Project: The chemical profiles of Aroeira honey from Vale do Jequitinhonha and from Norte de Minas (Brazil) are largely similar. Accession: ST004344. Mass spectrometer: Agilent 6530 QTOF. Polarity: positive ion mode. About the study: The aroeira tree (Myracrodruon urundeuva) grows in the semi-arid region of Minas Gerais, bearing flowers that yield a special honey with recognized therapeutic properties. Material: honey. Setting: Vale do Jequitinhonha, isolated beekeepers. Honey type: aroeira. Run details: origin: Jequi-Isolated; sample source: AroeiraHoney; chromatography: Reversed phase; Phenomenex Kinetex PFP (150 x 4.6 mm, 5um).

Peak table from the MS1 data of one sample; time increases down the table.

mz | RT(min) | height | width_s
209.091 | 5.72 | 1.3e3 | 8
161.058 | 5.72 | 1.3e3 | 5
216.121 | 5.72 | 1.0e3 | 4
311.136 | 5.72 | 9.8e2 | 5
297.238 | 5.73 | 1.4e3 | 11
273.184 | 5.74 | 1.0e3 | 4
130.065 | 5.74 | 1.7e3 | 7
148.040 | 5.74 | 1.1e3 | 6
231.077 | 5.75 | 2.0e3 | 4
175.920 | 5.75 | 1.5e3 | 31
122.053 | 5.75 | 1.4e3 | 5
132.102 | 5.75 | 1.4e3 | 10
129.104 | 5.75 | 9.7e2 | 18
110.957 | 5.76 | 1.1e3 | 21
203.080 | 5.76 | 1.0e3 | 4
175.088 | 5.76 | 1.0e3 | 3
391.285 | 5.77 | 2.0e3 | 57
365.104 | 5.78 | 1.3e3 | 5
116.932 | 5.79 | 1.3e3 | 25
170.995 | 5.79 | 1.0e3 | 8
134.943 | 5.80 | 1.0e3 | 13
140.957 | 5.80 | 1.9e3 | 19
105.034 | 5.80 | 1.3e3 | 6
142.947 | 5.80 | 1.0e3 | 18
216.980 | 5.80 | 9.8e2 | 14
121.029 | 5.81 | 2.6e3 | 5
414.270 | 5.81 | 1.4e3 | 32
311.138 | 5.81 | 1.3e3 | 8
107.071 | 5.81 | 9.7e2 | 15
133.067 | 5.82 | 1.0e3 | 5
329.173 | 5.84 | 1.6e3 | 18
265.021 | 5.84 | 1.5e3 | 10
223.064 | 5.84 | 9.4e2 | 10
254.139 | 5.84 | 9.3e2 | 4
241.106 | 5.85 | 1.8e3 | 5
299.115 | 5.85 | 1.5e3 | 6
137.964 | 5.85 | 1.2e3 | 57
146.059 | 5.85 | 1.1e3 | 3
167.033 | 5.85 | 1.1e3 | 23
114.949 | 5.85 | 1.0e3 | 13
156.078 | 5.86 | 9.2e2 | 5
290.114 | 5.87 | 2.4e3 | 4
261.131 | 5.87 | 9.6e2 | 8
134.942 | 5.88 | 1.1e3 | 4
316.996 | 5.89 | 1.1e3 | 30
262.112 | 5.90 | 9.2e2 | 4
322.129 | 5.91 | 2.7e3 | 4
141.002 | 5.91 | 2.2e3 | 92
234.908 | 5.91 | 9.9e2 | 9
339.156 | 5.92 | 2.8e3 | 5
130.067 | 5.93 | 1.4e3 | 4
399.143 | 5.93 | 1.0e3 | 5
126.947 | 5.93 | 9.9e2 | 5
132.081 | 5.94 | 1.4e3 | 6
263.094 | 5.94 | 1.3e3 | 7
365.106 | 5.94 | 1.3e3 | 25
180.039 | 5.94 | 1.2e3 | 6
177.103 | 5.94 | 9.2e2 | 6
543.183 | 5.95 | 2.5e3 | 5
161.078 | 5.95 | 1.5e3 | 4
141.959 | 5.95 | 1.3e3 | 20
316.993 | 5.95 | 1.2e3 | 9
130.065 | 5.96 | 1.4e3 | 6
132.042 | 5.96 | 1.2e3 | 3
351.115 | 5.96 | 1.2e3 | 4
441.299 | 5.96 | 9.2e2 | 21
383.147 | 5.96 | 3.1e3 | 6
351.121 | 5.96 | 1.3e3 | 3
303.147 | 5.96 | 1.0e3 | 6
160.113 | 5.96 | 9.4e2 | 6
148.076 | 5.96 | 9.2e2 | 4
309.121 | 5.98 | 1.5e3 | 15
353.170 | 5.98 | 1.3e3 | 5
108.081 | 5.98 | 1.1e3 | 4
122.966 | 6.00 | 1.7e3 | 5
116.933 | 6.00 | 1.1e3 | 5
216.979 | 6.00 | 1.0e3 | 11
140.957 | 6.01 | 1.9e3 | 22
126.968 | 6.01 | 1.3e3 | 22
120.082 | 6.01 | 9.8e2 | 16
193.929 | 6.01 | 1.9e3 | 10
109.944 | 6.01 | 1.2e3 | 9
188.881 | 6.01 | 1.1e3 | 8
179.072 | 6.02 | 1.1e3 | 3
384.163 | 6.02 | 9.2e2 | 2
111.047 | 6.03 | 1.1e3 | 4
120.907 | 6.03 | 1.0e3 | 3
223.063 | 6.03 | 1.0e3 | 7
150.112 | 6.04 | 1.7e3 | 58
161.062 | 6.04 | 1.5e3 | 6
149.061 | 6.04 | 1.4e3 | 8
132.004 | 6.04 | 9.9e2 | 6
265.022 | 6.04 | 9.7e2 | 3
124.964 | 6.05 | 1.1e3 | 16
234.906 | 6.05 | 9.5e2 | 5
279.159 | 6.06 | 1.4e3 | 8
106.972 | 6.06 | 1.0e3 | 2
154.976 | 6.07 | 1.0e3 | 38
119.049 | 6.07 | 1.0e3 | 7
128.951 | 6.07 | 2.6e3 | 78
216.125 | 6.07 | 1.1e3 | 7
255.269 | 6.07 | 9.5e2 | 15
297.241 | 6.08 | 1.6e3 | 37
116.931 | 6.10 | 1.5e3 | 14
134.943 | 6.10 | 1.5e3 | 11
511.192 | 6.11 | 1.9e3 | 6
122.054 | 6.11 | 1.2e3 | 24
104.008 | 6.11 | 9.3e2 | 16
108.080 | 6.12 | 1.1e3 | 5
308.111 | 6.13 | 1.1e3 | 7
180.101 | 6.14 | 2.1e3 | 5
114.064 | 6.14 | 9.6e2 | 9
149.060 | 6.15 | 1.9e3 | 7
138.964 | 6.15 | 1.8e3 | 25
313.177 | 6.15 | 1.0e3 | 30
109.943 | 6.15 | 9.4e2 | 8
136.063 | 6.16 | 1.8e3 | 8
315.158 | 6.16 | 1.4e3 | 33
113.000 | 6.16 | 1.0e3 | 10
142.949 | 6.16 | 1.0e3 | 7
198.931 | 6.16 | 1.0e3 | 6
309.123 | 6.17 | 9.5e2 | 12
146.060 | 6.18 | 1.0e3 | 8
282.120 | 6.18 | 1.5e3 | 4
216.978 | 6.18 | 9.4e2 | 4
490.193 | 6.19 | 2.9e3 | 6
121.029 | 6.19 | 2.7e3 | 25
365.134 | 6.19 | 2.1e3 | 4
128.953 | 6.19 | 1.8e3 | 5
114.067 | 6.19 | 1.4e3 | 9
329.174 | 6.19 | 1.4e3 | 10
167.035 | 6.19 | 1.2e3 | 8
150.078 | 6.19 | 1.1e3 | 5
188.082 | 6.19 | 9.6e2 | 3
445.796 | 6.20 | 2.1e3 | 18
347.123 | 6.21 | 1.1e3 | 7
105.034 | 6.21 | 1.1e3 | 13
353.303 | 6.21 | 9.7e2 | 10
318.157 | 6.21 | 9.6e2 | 3
441.803 | 6.22 | 1.1e3 | 29
173.071 | 6.23 | 2.9e3 | 5
162.112 | 6.23 | 9.5e2 | 13
297.243 | 6.23 | 1.3e3 | 6
131.050 | 6.23 | 9.6e2 | 6
135.044 | 6.24 | 1.6e3 | 29
280.120 | 6.24 | 9.9e2 | 5
194.118 | 6.25 | 2.8e3 | 33
274.109 | 6.25 | 2.4e3 | 5
136.068 | 6.25 | 1.3e3 | 6
351.121 | 6.26 | 2.8e3 | 6
244.097 | 6.26 | 2.1e3 | 4
174.092 | 6.26 | 1.6e3 | 6
208.096 | 6.26 | 1.3e3 | 4
121.084 | 6.26 | 9.3e2 | 11
220.098 | 6.27 | 2.2e3 | 4
103.055 | 6.27 | 1.1e3 | 2
279.160 | 6.28 | 1.2e3 | 9
330.148 | 6.28 | 1.1e3 | 6
126.969 | 6.28 | 1.0e3 | 6
166.086 | 6.28 | 1.9e3 | 6
275.111 | 6.28 | 9.8e2 | 3
146.098 | 6.28 | 9.4e2 | 10
116.929 | 6.29 | 1.4e3 | 4
132.081 | 6.30 | 3.6e3 | 5
143.072 | 6.30 | 2.2e3 | 3
131.071 | 6.30 | 1.4e3 | 5
132.102 | 6.30 | 1.1e3 | 17
323.125 | 6.31 | 1.9e3 | 3
149.060 | 6.31 | 1.6e3 | 5
193.930 | 6.31 | 1.4e3 | 20
110.009 | 6.32 | 1.9e3 | 40
207.034 | 6.32 | 1.5e3 | 3
217.108 | 6.32 | 1.3e3 | 10
255.267 | 6.32 | 9.8e2 | 9
501.159 | 6.33 | 1.5e3 | 4
333.105 | 6.34 | 1.2e3 | 4
393.302 | 6.34 | 1.1e3 | 4
339.155 | 6.34 | 2.0e3 | 5
140.958 | 6.34 | 1.4e3 | 9
393.298 | 6.35 | 1.9e3 | 78
273.182 | 6.35 | 1.0e3 | 14
128.951 | 6.36 | 2.6e3 | 25
329.171 | 6.36 | 2.1e3 | 8
141.958 | 6.36 | 1.2e3 | 26
414.272 | 6.38 | 1.1e3 | 22
109.945 | 6.38 | 9.2e2 | 7
309.126 | 6.39 | 1.1e3 | 6
311.074 | 6.39 | 1.0e3 | 3
163.086 | 6.40 | 9.6e2 | 6
232.098 | 6.41 | 1.5e3 | 20
119.049 | 6.41 | 9.9e2 | 14
116.931 | 6.42 | 1.2e3 | 9
122.055 | 6.42 | 1.2e3 | 12
248.147 | 6.42 | 1.1e3 | 10
130.030 | 6.42 | 9.4e2 | 7
158.060 | 6.43 | 1.0e3 | 17
279.158 | 6.44 | 1.8e3 | 9
152.981 | 6.44 | 1.3e3 | 12
153.139 | 6.45 | 1.4e3 | 10
186.152 | 6.45 | 1.0e3 | 6
